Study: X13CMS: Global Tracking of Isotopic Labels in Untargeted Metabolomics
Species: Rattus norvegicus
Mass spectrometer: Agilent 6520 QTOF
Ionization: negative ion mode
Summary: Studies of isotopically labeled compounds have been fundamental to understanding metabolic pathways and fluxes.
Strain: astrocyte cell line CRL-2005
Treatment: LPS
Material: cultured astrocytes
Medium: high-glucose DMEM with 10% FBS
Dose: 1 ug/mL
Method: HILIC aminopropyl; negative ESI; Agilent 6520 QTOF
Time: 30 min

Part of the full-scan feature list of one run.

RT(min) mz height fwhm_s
1.51 697.284 5.4e5 6
1.51 695.304 5.9e4 7
1.51 731.271 5.5e4 7
1.51 734.385 3.9e4 6
1.51 447.129 2.8e4 8
1.51 761.405 2.5e4 6
1.51 777.400 1.9e4 7
1.53 698.401 7.3e4 6
1.53 714.405 6.3e4 7
1.53 750.381 3.0e4 6
1.53 766.376 2.4e4 8
1.53 793.394 1.5e4 8
1.54 730.399 6.7e4 7
1.54 746.395 4.5e4 7
1.54 744.410 1.8e4 6
1.54 758.429 1.6e4 6
1.54 782.371 1.5e4 8
1.54 524.270 1.4e4 8
1.56 993.588 3.2e4 6
1.56 540.265 2.2e4 7
1.56 336.323 1.5e4 7
1.58 157.121 2.9e4 8
1.58 242.174 1.9e4 7
1.59 205.158 1.5e5 5
1.59 311.292 1.7e4 8
1.61 417.318 1.2e6 7
1.61 715.601 3.2e5 5
1.61 343.167 5.6e4 6
1.61 613.534 3.0e4 7
1.61 329.045 1.4e4 6
1.62 283.262 3.1e6 8
1.62 403.302 3.5e5 8
1.62 393.274 2.3e5 7
1.62 61.989 3.5e4 14
1.62 377.302 1.8e4 8
1.62 641.565 1.4e4 7
1.62 34.970 1.2e4 9
1.64 255.231 7.9e5 8
1.64 389.287 2.4e5 6
1.64 339.229 6.7e4 6
1.64 687.570 6.4e4 5
1.64 375.272 6.1e4 7
1.64 365.242 1.8e4 7
1.64 269.244 1.2e4 12
1.65 197.096 3.7e4 6
1.65 371.276 1.7e4 5
1.65 297.242 1.7e4 5
1.67 91.030 5.5e4 6
1.67 401.322 2.8e4 5
1.69 279.121 4.4e5 5
1.69 413.193 4.0e5 6
1.69 827.392 3.1e5 5
1.69 473.211 2.5e5 5
1.69 771.498 1.6e5 6
1.69 145.050 9.3e4 5
1.69 459.198 6.0e4 5
1.69 743.466 3.2e4 5
1.69 149.093 2.9e4 5
1.69 449.169 2.9e4 5
1.69 133.064 2.2e4 5
1.69 373.291 2.1e4 5
1.69 431.328 2.1e4 6
1.69 219.100 2.1e4 5
1.69 1049.483 1.5e4 6
1.70 60.994 6.2e4 6
1.70 115.039 3.1e4 6
1.70 85.029 3.0e4 6
1.70 128.070 2.3e4 5
1.70 162.055 1.8e4 5
1.70 97.028 1.7e4 6
1.72 385.174 7.9e4 5
1.72 445.193 2.1e4 4
1.72 355.165 2.1e4 5
1.72 288.064 1.5e4 6
1.75 429.188 7.4e4 7
1.75 149.059 4.6e4 8
1.75 120.054 1.7e4 6
1.76 173.023 1.6e5 5
1.76 233.044 1.4e5 5
1.76 219.029 4.6e4 5
1.76 122.035 2.3e4 5
1.76 165.040 1.8e4 5
1.76 123.052 1.5e4 4
1.76 136.050 1.4e4 5
1.78 109.040 2.6e4 6
1.78 145.122 2.4e4 8
1.78 106.040 2.0e4 5
1.79 846.579 1.7e4 5
1.81 146.024 2.3e5 4
1.81 820.561 8.2e4 5
1.81 251.127 7.1e4 4
1.81 209.117 2.3e4 4
1.81 818.565 2.3e4 4
1.83 97.040 9.2e4 5
1.83 792.531 4.6e4 4
1.84 178.086 8.4e4 3
1.84 568.347 3.0e4 4
1.84 628.322 2.7e4 4
1.84 763.549 2.4e4 5
1.84 417.153 2.1e4 4
1.84 1017.675 2.1e4 4
1.84 630.335 2.0e4 4
1.84 1015.662 1.9e4 4
1.84 437.263 1.7e4 4
1.84 232.117 1.5e4 3
1.84 86.025 1.4e4 6
1.84 341.277 1.3e4 4
1.84 312.288 1.3e4 3
1.84 73.030 1.3e4 87
1.86 556.320 5.1e5 4
1.86 584.350 2.9e5 4
1.86 582.339 2.2e5 4
1.86 297.132 2.1e5 13
1.86 604.320 7.5e4 4
1.86 580.332 4.5e4 4
1.86 540.325 3.4e4 4
1.86 409.232 3.3e4 5
1.86 590.308 3.1e4 6
1.86 606.333 2.7e4 4
1.86 570.339 2.3e4 4
1.86 435.248 1.9e4 6
1.86 989.646 1.7e4 4
1.86 618.338 1.7e4 6
1.86 566.342 1.3e4 5
1.87 451.324 2.1e5 21
1.87 513.324 7.7e4 22
1.87 564.407 6.4e4 20
1.87 528.283 3.5e4 12
1.89 281.245 2.5e4 18
1.89 506.288 1.2e4 10
1.90 488.303 1.4e4 29
1.92 514.320 7.6e4 46
1.94 489.298 1.8e4 27
1.94 351.217 1.4e4 24
1.97 487.300 4.7e4 30
1.97 343.138 1.7e4 22
1.97 173.956 1.2e4 22
1.98 91.023 2.1e4 15
1.98 480.301 2.0e4 18
2.00 172.956 1.1e5 22
2.00 526.288 1.7e4 18
2.01 154.946 1.7e4 23
2.01 103.076 1.2e4 12
2.03 338.242 2.6e5 19
2.03 225.159 1.9e5 14
2.03 374.218 6.5e4 23
2.03 400.241 2.1e4 20
2.03 176.045 1.9e4 27
2.03 261.134 1.3e4 17
2.06 401.237 6.8e4 29
2.06 524.272 1.8e4 17
2.08 271.163 4.0e4 14
2.08 478.287 2.5e4 18
2.12 500.272 2.7e4 18
2.14 384.246 2.9e4 14
2.14 388.151 1.6e4 16
2.15 44.999 2.3e5 12
2.15 121.040 1.2e5 13
2.15 140.985 4.9e4 12
2.15 497.328 2.5e4 14
2.15 257.067 2.4e4 13
2.17 403.302 9.8e4 18
2.17 271.083 3.6e4 19
2.25 285.177 1.9e4 21
2.26 285.098 2.9e4 215
2.26 511.344 2.3e4 19
2.26 398.261 2.2e4 17
2.28 155.000 1.3e5 153
2.29 554.338 2.5e4 15
2.36 417.317 1.6e5 24
2.36 389.286 1.9e4 25
2.44 141.015 2.3e4 234
2.48 356.100 2.3e4 22
2.48 582.363 1.7e4 22
2.50 296.080 1.5e4 23
2.51 134.046 2.5e4 23
2.53 125.034 1.3e4 34
2.61 165.076 1.4e4 27
2.73 339.197 2.7e4 25
2.89 265.145 3.4e4 19
2.92 325.180 6.2e4 23
3.06 227.080 1.9e4 44
3.12 311.165 7.9e4 22
3.15 111.019 1.1e5 23
3.23 167.064 3.3e4 57
3.31 91.040 2.6e4 40
3.36 297.149 3.9e4 22
3.37 90.011 1.6e4 12
3.40 151.059 5.7e4 39
3.42 59.014 8.6e5 235
3.47 138.039 1.4e4 51
3.48 245.076 1.6e4 51
3.48 273.089 1.5e4 50
3.50 118.041 1.5e4 58
3.52 213.069 4.1e4 51
3.58 112.051 3.7e5 46
3.58 249.045 2.0e4 55
3.59 195.081 1.2e4 46
3.69 281.104 2.8e4 195
3.94 263.094 1.8e4 134
4.00 405.317 2.3e4 36
4.01 379.248 2.8e4 36
4.03 283.262 1.1e6 36
4.03 229.051 1.3e4 19
4.05 303.084 1.3e4 49
4.11 279.037 1.3e4 39
4.12 199.090 2.2e4 61
4.14 259.110 4.2e4 60
4.16 253.090 5.4e4 61
4.16 111.019 4.8e4 44
4.19 243.060 3.7e4 44
4.23 281.245 4.1e4 37
4.26 269.245 1.4e4 39
4.30 187.005 1.1e5 16
4.34 121.049 1.7e5 57
4.36 181.070 2.1e5 57
4.39 93.009 3.0e4 14
4.41 165.075 5.5e4 62
4.41 377.286 1.7e4 22
4.44 135.970 6.8e4 18
4.55 172.988 3.8e4 16
4.58 351.216 2.3e4 30
4.61 255.231 1.1e6 32
4.69 253.214 2.3e4 34
4.70 151.060 9.8e4 87
4.80 435.292 4.2e4 30
4.80 188.985 2.6e4 13
4.84 353.045 6.1e4 31
4.86 256.057 2.5e4 76
4.89 153.015 2.7e4 75
4.95 241.214 1.4e4 37
4.99 143.033 1.1e5 93
4.99 463.322 3.4e4 35
5.00 359.116 1.1e5 77
5.00 162.047 1.8e4 97
5.02 241.072 2.0e4 16
5.03 89.024 8.3e5 92
5.05 71.014 1.6e5 90
5.05 215.031 9.7e4 68
5.05 217.030 3.2e4 79
5.05 360.119 1.7e4 78
5.06 161.044 2.4e5 95
5.06 113.023 1.5e5 94
5.08 131.035 6.3e4 130
5.11 277.017 2.4e4 20
5.12 381.098 1.6e4 59
5.14 261.056 1.5e4 69
5.24 227.199 3.0e4 31
5.24 627.191 2.4e4 30
5.25 447.130 3.2e4 32
5.25 482.170 2.2e4 29
5.28 87.009 2.2e4 92
5.36 400.142 2.4e4 71
5.52 449.156 1.4e4 38
5.56 57.976 1.7e4 16
5.59 211.078 2.2e4 86
5.66 283.077 1.8e4 82
5.69 280.101 2.3e4 98
5.75 242.052 4.6e4 80
5.80 361.130 2.8e4 39
5.89 241.089 2.4e4 75
5.91 181.070 8.0e5 55
5.92 101.024 1.1e5 98
5.95 107.034 3.2e4 99
5.97 179.055 2.2e6 96
5.97 119.034 2.1e5 120
5.97 220.080 5.7e4 97
6.05 145.031 1.2e4 37
6.06 239.075 8.6e4 237
6.11 126.904 3.2e4 15
6.13 406.162 2.7e4 43
6.13 84.951 1.4e4 20
6.14 367.150 4.2e4 74
6.14 82.954 3.8e4 21
6.16 269.084 2.2e4 39
6.19 331.112 1.5e4 33
6.20 365.136 3.1e5 160
6.20 393.138 2.8e4 33
6.20 364.135 1.5e4 162
6.28 221.052 3.8e4 203
6.36 441.312 3.0e4 161
6.39 223.049 1.4e4 200
6.42 351.174 2.5e4 39
6.44 469.342 2.6e4 67
6.52 209.065 2.0e4 122
6.53 551.187 1.4e4 71
6.55 275.106 1.3e4 189
6.58 87.023 1.2e4 149
6.59 123.048 9.4e5 160
6.63 122.044 3.3e4 159
6.63 231.080 2.9e4 165
6.64 110.975 2.6e5 24
6.64 297.057 1.9e4 25
6.66 354.147 4.6e4 25
6.67 168.065 3.3e5 25
6.67 136.050 1.6e5 159
6.67 166.061 4.2e4 161
6.67 150.054 1.7e4 28
6.67 454.137 1.6e4 36
6.69 92.034 1.6e6 165
6.70 90.020 5.8e4 184
6.72 91.031 4.2e4 165
6.72 45.026 1.5e4 159
6.74 336.123 1.4e4 27
6.75 114.030 3.0e4 39
6.75 97.004 2.4e4 38
6.77 522.206 2.6e4 26
6.81 343.117 1.1e5 35
6.83 157.036 1.2e6 36
6.86 41.999 3.9e4 37
6.89 337.062 7.7e4 37
6.89 385.139 1.3e4 28
6.94 517.084 2.3e4 34
7.16 250.074 1.7e4 25
7.19 247.073 4.2e4 19
7.21 61.989 1.3e6 23
7.21 248.070 8.5e5 23
7.21 242.050 8.2e4 24
7.21 146.964 1.3e4 9
7.24 244.081 4.5e4 10
7.31 129.055 6.8e5 14
7.33 315.161 4.4e5 74
7.33 314.149 1.8e4 8
7.36 311.151 8.7e4 124
7.46 130.087 2.3e6 123
7.49 316.168 6.2e6 124
7.49 314.160 1.5e4 32
7.52 310.148 5.9e5 126
7.53 317.172 5.1e5 122
7.53 249.062 2.4e4 28
7.55 312.163 1.7e5 83
7.56 283.161 2.1e4 61
7.56 183.070 1.8e4 174
7.58 351.030 1.8e4 18
7.60 316.327 3.6e5 41
7.60 318.173 1.3e5 122
7.74 192.047 2.5e4 30
7.74 513.150 1.5e4 27
7.75 519.170 1.6e5 26
7.78 187.079 1.1e5 157
7.80 117.037 1.7e4 163
7.82 301.121 4.5e4 21
7.83 115.039 8.3e4 22
7.86 247.098 1.7e4 88
7.88 100.031 2.4e4 175
7.88 169.092 2.1e4 21
7.88 278.116 1.9e4 148
7.91 167.064 8.2e5 159
7.91 355.178 2.2e4 24
7.92 184.071 4.2e5 155
7.92 118.040 3.9e5 161
7.92 105.037 2.9e5 163
7.94 185.075 8.0e6 158
7.94 74.024 3.3e5 162
7.96 245.096 8.3e5 167
7.96 61.021 5.5e5 161
7.96 149.053 3.4e5 164
7.97 371.157 1.4e6 148
7.99 370.153 1.3e5 147
8.02 154.061 1.4e5 160
8.02 323.105 1.8e4 27
8.03 110.044 1.1e5 157
8.06 277.152 1.7e4 33
8.08 489.181 2.7e4 54
8.08 463.236 1.9e4 36
8.11 246.099 2.5e4 160
8.13 493.192 1.6e6 48
8.13 487.171 1.4e5 47
8.13 492.188 7.6e4 46
8.13 186.080 4.0e4 156
8.14 243.169 3.0e4 39
8.14 331.113 1.9e4 87
8.17 244.092 4.2e4 90
8.17 429.251 3.8e4 38
8.19 229.131 3.0e4 68
8.22 393.138 3.6e4 86
8.24 309.121 9.2e4 96
8.28 243.061 5.8e4 66
8.31 269.084 2.0e4 93
8.35 163.018 1.9e4 30
8.46 307.110 1.1e6 55
8.46 255.112 2.0e4 35
8.47 335.089 3.0e4 35
8.49 520.174 1.3e4 36
8.49 499.288 1.2e4 38
8.50 333.089 4.3e5 34
8.52 289.099 2.4e4 36
8.52 332.162 1.7e4 126
8.55 334.092 8.0e4 34
8.55 498.285 3.6e4 45
8.96 246.085 1.6e4 83
8.99 329.185 2.7e4 59
9.00 346.146 2.5e4 80
9.03 372.060 2.7e4 34
9.06 350.153 2.2e6 81
9.08 349.149 1.0e5 80
9.08 372.135 2.6e4 87
9.13 371.057 1.2e5 36
9.22 260.983 2.3e4 31
9.25 265.995 1.2e4 33
